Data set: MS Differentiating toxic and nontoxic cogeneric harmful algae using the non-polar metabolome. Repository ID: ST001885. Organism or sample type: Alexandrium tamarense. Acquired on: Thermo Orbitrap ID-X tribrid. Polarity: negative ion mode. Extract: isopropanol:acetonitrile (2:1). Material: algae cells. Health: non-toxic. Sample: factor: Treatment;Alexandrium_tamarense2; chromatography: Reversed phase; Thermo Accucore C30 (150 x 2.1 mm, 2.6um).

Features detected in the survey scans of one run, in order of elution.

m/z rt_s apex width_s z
705.512 319 5.9e5 4 -
1725.108 319 5.2e5 4 1
1382.770 319 1.3e5 2 -
1931.052 319 1.2e5 4 -
1570.037 320 4.7e5 4 1
773.499 320 1.7e5 3 1
704.515 320 1.5e5 4 -
884.564 320 3.6e5 5 1
801.565 320 3.0e5 4 1
1479.042 321 3.5e5 3 1
706.515 321 3.0e5 4 -
722.503 321 1.9e5 4 1
1069.666 321 1.7e5 6 1
1696.084 321 1.4e5 3 1
799.506 321 1.2e5 5 -
664.309 321 1.2e5 4 -
1517.058 321 1.9e5 3 1
1879.058 321 1.5e5 7 1
684.488 321 1.4e5 6 -
844.607 321 1.3e5 6 1
905.652 322 6.6e5 4 1
1354.006 322 5.0e5 5 1
676.513 322 2.2e5 3 1
598.497 322 1.5e5 4 -
1060.719 322 1.3e5 7 -
694.563 322 7.7e5 4 1
775.558 322 5.5e5 4 1
787.552 322 2.7e5 4 1
560.481 322 2.2e5 4 -
831.559 322 1.5e5 3 -
1031.650 322 1.4e5 6 -
1353.008 322 1.4e5 3 -
785.566 322 1.4e5 3 -
687.614 322 1.2e5 5 -
800.626 323 7.8e5 6 1
719.656 323 1.4e5 19 1
580.530 323 1.3e5 2 -
678.476 323 1.3e5 6 -
616.507 323 1.2e5 6 -
1380.005 324 2.9e5 4 1
779.725 324 2.2e5 6 -
796.503 324 2.1e5 6 -
1059.715 324 1.5e5 8 -
527.433 324 1.4e5 4 -
694.524 324 1.4e5 4 1
995.663 324 1.4e5 9 1
675.476 324 7.5e5 6 1
799.482 324 5.8e5 6 1
1121.934 324 4.0e5 3 1
667.515 324 2.3e5 4 1
929.493 324 2.3e5 4 1
691.515 324 2.0e5 8 1
781.563 324 1.8e5 5 -
740.514 324 1.4e5 4 -
1037.511 325 5.2e5 4 1
869.561 325 4.5e5 7 1
991.506 325 4.0e5 6 1
1275.890 325 2.9e5 4 1
255.233 325 2.6e5 5 -
507.443 325 2.2e5 4 1
1405.953 325 1.6e5 3 1
985.544 325 1.5e5 5 -
1059.494 325 1.4e5 5 1
691.500 325 1.3e5 6 -
159.975 325 2.7e5 13 -
947.678 325 2.2e5 7 1
1894.051 325 1.7e5 3 1
1147.950 325 1.4e5 4 1
991.688 325 1.4e5 11 -
1007.865 326 4.3e5 4 1
959.496 326 2.2e5 4 1
917.485 326 1.8e5 6 1
897.662 326 1.8e5 9 1
173.436 326 1.8e5 14 -
923.512 326 1.6e5 3 1
915.551 326 1.5e5 4 1
743.583 326 1.3e5 7 -
821.630 326 1.2e5 9 -
1352.028 326 6.1e5 4 1
791.545 326 4.1e5 4 1
997.693 326 2.0e5 8 -
453.395 326 1.5e5 4 -
780.728 326 1.3e5 6 -
594.510 326 1.2e5 4 -
467.284 327 6.2e5 6 1
1042.585 327 1.2e5 3 -
1378.044 327 5.7e5 4 1
913.534 327 4.3e5 5 1
858.595 327 3.1e5 4 1
704.492 327 1.7e5 6 -
735.589 327 1.4e5 5 1
1382.028 327 1.2e5 3 -
1163.381 327 1.2e5 4 -
367.358 328 4.9e5 6 1
1634.067 328 1.8e5 4 1
844.571 328 1.3e5 6 -
1033.881 329 5.1e5 4 1
825.498 329 5.1e5 7 1
970.546 329 3.5e5 2 -
887.626 329 1.3e5 4 1
954.515 329 1.2e5 4 -
789.625 329 1.2e5 14 1
1273.874 330 3.4e5 4 1
1380.021 330 1.9e5 6 1
1432.038 330 1.7e5 3 1
1504.091 330 1.5e5 4 1
998.697 330 1.5e5 6 1
827.539 330 5.7e5 5 1
1406.037 330 2.4e5 3 1
858.623 330 1.3e5 7 1
1618.036 330 1.2e5 4 1
880.579 331 3.0e5 4 -
823.515 331 2.2e5 6 1
248.961 331 2.2e5 4 -
595.542 331 6.6e5 6 1
858.548 331 1.7e5 6 1
635.598 332 1.3e5 19 -
952.550 332 3.9e5 6 1
694.563 333 5.3e5 6 1
1634.161 334 1.4e5 3 1
691.500 335 7.3e5 4 1
697.468 335 4.7e5 3 1
719.594 335 3.7e5 5 1
799.582 335 1.5e5 4 1
957.683 335 1.5e5 5 1
467.014 335 1.3e5 6 -
757.562 335 1.2e5 5 -
1153.942 336 7.9e5 3 1
789.565 336 5.4e5 4 1
1179.941 336 3.0e5 3 1
585.473 336 3.0e5 4 -
1009.555 336 2.6e5 6 1
645.495 336 2.3e5 4 1
1152.946 336 2.0e5 3 -
745.599 336 1.5e5 6 1
358.994 336 1.2e5 44 -
787.594 336 4.2e5 4 1
745.610 336 3.5e5 4 1
750.550 336 1.5e5 10 -
1205.957 337 1.3e5 3 1
487.020 337 1.3e5 13 -
1860.379 338 3.9e5 4 1
1179.958 338 3.8e5 4 1
942.660 338 3.6e5 7 1
881.652 338 3.3e5 6 1
610.541 338 2.7e5 4 1
733.610 338 2.0e5 6 -
805.620 339 3.2e5 4 1
535.474 339 2.4e5 5 1
1015.976 339 1.6e5 3 1
997.693 339 1.5e5 6 -
611.489 339 7.0e5 4 1
998.551 339 1.2e5 5 -
1121.695 340 4.0e5 4 1
1205.974 340 3.1e5 5 1
1231.973 340 2.2e5 3 1
841.657 340 1.3e5 5 1
907.667 340 1.5e5 4 1
809.594 340 1.2e5 4 -
691.552 341 1.7e5 4 1
1353.831 341 1.2e5 6 1
1006.003 341 7.3e5 3 1
737.536 341 3.2e5 3 1
781.543 341 2.6e5 6 1
759.626 341 2.2e5 6 1
895.507 341 2.0e5 4 -
970.563 341 1.7e5 6 -
672.534 341 1.3e5 9 -
661.505 341 1.2e5 3 -
745.578 342 5.0e5 4 1
691.599 342 4.8e5 4 1
293.176 342 3.8e5 24 -
847.646 342 3.0e5 4 1
708.578 342 2.5e5 4 1
1088.664 342 1.9e5 9 1
807.578 342 1.7e5 4 1
173.435 342 1.4e5 7 -
1032.018 342 1.4e5 3 -
542.492 342 1.3e5 4 -
515.472 342 4.7e5 4 1
593.487 342 3.9e5 4 1
639.477 342 3.8e5 4 1
591.404 342 3.2e5 3 1
663.630 342 3.1e5 3 1
717.615 342 2.0e5 6 1
1247.310 342 2.0e5 4 1
547.399 342 1.8e5 4 1
751.584 342 1.5e5 4 1
590.408 342 1.4e5 4 -
727.508 342 1.3e5 3 1
241.011 342 1.2e5 3 -
687.520 342 1.2e5 3 -
777.600 343 5.1e5 4 1
731.528 343 4.7e5 6 1
705.512 343 3.5e5 6 1
564.408 343 1.6e5 4 -
730.531 343 1.5e5 4 -
1490.058 343 1.3e5 3 1
565.405 344 3.0e5 4 1
1626.064 345 1.4e5 4 1
973.512 345 4.9e5 5 1
1832.050 345 2.5e5 4 1
633.619 345 2.3e5 7 -
723.484 345 2.0e5 7 1
1000.529 345 1.7e5 6 1
1672.914 345 1.6e5 4 1
1119.515 346 2.1e5 7 1
691.501 346 1.9e5 6 1
848.348 346 5.9e5 4 1
1876.076 346 5.7e5 4 1
799.515 346 1.7e5 4 1
773.500 346 1.6e5 4 1
844.594 346 1.3e5 9 -
705.579 347 7.7e5 5 1
1005.521 347 2.1e5 6 1
757.543 348 1.5e5 5 -
969.524 348 1.4e5 11 -
988.710 348 2.3e5 6 1
1549.085 348 1.7e5 3 1
778.561 348 1.4e5 5 1
724.519 349 7.3e5 4 1
678.529 349 5.7e5 4 1
600.512 349 2.3e5 5 1
825.604 350 2.2e5 7 -
799.582 350 2.2e5 5 1
715.533 350 2.1e5 6 1
749.499 350 6.7e5 3 1
749.605 350 3.6e5 5 1
789.565 350 3.5e5 6 1
748.503 350 1.9e5 3 -
796.540 351 1.7e5 4 1
826.608 351 1.6e5 8 1
1258.005 352 5.0e5 4 1
967.509 352 4.2e5 6 1
921.503 352 2.3e5 4 1
775.621 352 2.3e5 4 1
750.550 352 1.6e5 4 1
1257.008 352 1.4e5 3 -
970.527 352 1.2e5 8 -
637.505 352 2.5e5 4 1
316.948 352 1.2e5 7 -
551.517 353 2.7e5 6 -
672.534 353 1.8e5 4 1
397.889 353 1.7e5 6 -
627.476 353 1.5e5 4 1
156.981 353 1.7e5 8 -
1123.710 354 2.6e5 5 1
907.667 354 1.9e5 4 1
212.911 354 1.4e5 32 -
830.592 355 7.2e5 5 1
159.975 355 3.8e5 7 -
355.019 355 1.7e5 75 -
706.531 355 1.2e5 6 -
707.527 356 4.9e5 4 1
159.979 356 1.3e5 6 -
708.578 356 1.2e5 4 1
1033.666 356 2.4e5 4 1
1346.750 356 1.4e5 5 1
883.523 356 1.4e5 4 1
1382.749 357 2.1e5 6 1
986.707 357 1.4e5 6 1
1027.566 358 1.4e5 5 1
226.995 358 1.3e5 24 -
1255.701 360 4.7e5 5 1
809.609 360 1.5e5 6 1
405.017 360 1.4e5 42 -
1043.720 360 1.3e5 9 1
817.657 360 4.5e5 6 1
633.619 360 2.6e5 12 1
663.629 360 1.6e5 13 -
627.346 360 1.5e5 5 2
679.552 360 1.4e5 6 1
200.859 360 1.2e5 21 -
731.528 361 2.2e5 6 1
716.552 362 4.4e5 6 -
299.099 362 4.8e5 20 1
995.576 362 4.6e5 5 1
785.536 362 4.4e5 5 1
667.515 362 2.3e5 7 1
843.672 362 1.3e5 7 -
1441.897 362 1.2e5 5 1
784.539 362 1.2e5 7 -
291.008 363 1.8e5 22 -
341.145 363 1.5e5 21 -
1093.736 364 1.8e5 7 1
1147.713 365 7.5e5 6 1
719.594 365 5.2e5 5 1
259.002 365 1.6e5 23 -
593.082 365 1.3e5 21 -
248.961 366 4.0e5 9 -
693.531 367 4.5e5 5 1
638.553 367 3.2e5 4 1
566.551 367 3.0e5 3 1
1180.118 367 2.6e5 3 1
749.499 367 2.4e5 7 -
654.500 367 2.2e5 4 -
961.699 367 1.6e5 3 1
629.547 368 4.4e5 4 1
670.563 368 2.1e5 4 1
819.672 368 1.4e5 8 1
898.580 368 2.8e5 5 1
373.010 369 2.3e5 25 -
678.548 369 1.7e5 8 -
173.436 369 1.3e5 12 -
1150.727 370 1.2e5 7 -
1576.131 370 5.7e5 5 1
723.484 370 2.8e5 7 1
1431.880 370 1.4e5 6 1
723.535 371 7.3e5 7 1
677.545 371 3.9e5 8 -
599.529 371 2.5e5 7 1
765.569 371 2.1e5 6 1
1797.167 371 1.3e5 4 1
1001.543 371 4.7e5 5 1
707.527 371 2.4e5 6 -
1029.563 371 1.9e5 4 -
775.515 371 1.8e5 6 1
1143.571 371 1.8e5 3 -
300.992 371 1.5e5 4 -
810.556 372 7.1e5 5 1
1147.546 372 2.5e5 6 1
1334.750 372 2.4e5 5 1
1028.561 372 1.6e5 4 -
173.435 372 1.6e5 13 -
1396.766 372 2.1e5 6 1
1093.666 372 1.3e5 4 1
764.566 373 4.7e5 6 -
708.531 373 1.3e5 6 -
1108.588 373 1.3e5 4 -
959.699 374 3.6e5 4 1
1011.715 374 2.1e5 6 1
935.519 375 7.8e5 4 1
881.508 375 5.5e5 5 1
1322.330 375 1.7e5 4 1
1331.858 375 1.4e5 5 1
715.533 375 1.3e5 4 1
783.633 376 1.2e5 3 -
996.676 376 2.9e5 4 1
715.646 376 1.8e5 6 1
1047.681 376 1.8e5 4 1
1114.815 376 1.5e5 4 1
1955.066 377 2.6e5 4 1
692.340 377 1.9e5 4 1
828.658 377 1.4e5 6 1
1954.063 377 1.3e5 5 -
771.615 378 2.0e5 6 1
817.657 378 1.9e5 7 1
1019.741 378 1.3e5 5 1
1945.978 378 2.1e5 3 1
1071.473 378 2.1e5 3 1
1059.479 378 1.9e5 6 1
1123.466 378 1.7e5 4 1
1929.983 379 7.7e5 4 -
1101.468 379 6.0e5 3 1
992.487 379 5.3e5 4 1
827.514 379 3.5e5 5 1
1656.029 379 3.1e5 4 1
977.462 379 2.6e5 5 1
993.704 379 2.5e5 7 1
825.531 380 5.3e5 6 1
756.547 380 3.8e5 5 -
824.535 380 1.7e5 6 -
731.528 381 2.2e5 4 1
774.634 381 2.0e5 10 -
509.459 381 1.6e5 5 -
1123.714 381 1.2e5 4 1
1069.757 382 2.1e5 4 -
813.598 382 1.7e5 3 1
931.500 382 3.4e5 4 1
851.641 382 1.8e5 4 1
1147.747 383 4.4e5 3 1
818.592 383 4.2e5 4 1
1281.832 383 3.7e5 4 1
1348.765 384 1.5e5 6 1
1125.549 385 4.3e5 3 1
1001.543 385 3.8e5 4 1
1114.816 385 1.7e5 4 1
1141.685 385 3.4e5 4 1
1071.715 385 1.7e5 5 1
1029.564 385 1.4e5 3 -
1801.227 385 1.3e5 2 -
815.626 386 5.9e5 4 1
1031.439 386 4.8e5 7 1
773.630 386 3.9e5 11 -
987.715 386 2.0e5 5 1
170.833 386 1.8e5 5 -
168.836 386 1.7e5 4 -
173.436 386 1.5e5 7 -
859.667 387 6.1e5 4 1
725.499 387 5.7e5 4 1
719.532 387 4.9e5 3 1
1237.007 387 3.0e5 2 -
1025.586 387 2.6e5 4 1
1236.003 387 2.0e5 2 -
1254.793 387 1.8e5 5 1
999.696 387 1.8e5 7 -
1580.080 387 1.5e5 3 1
593.082 387 1.5e5 13 -
673.526 387 1.3e5 3 -
1361.962 387 1.3e5 2 1
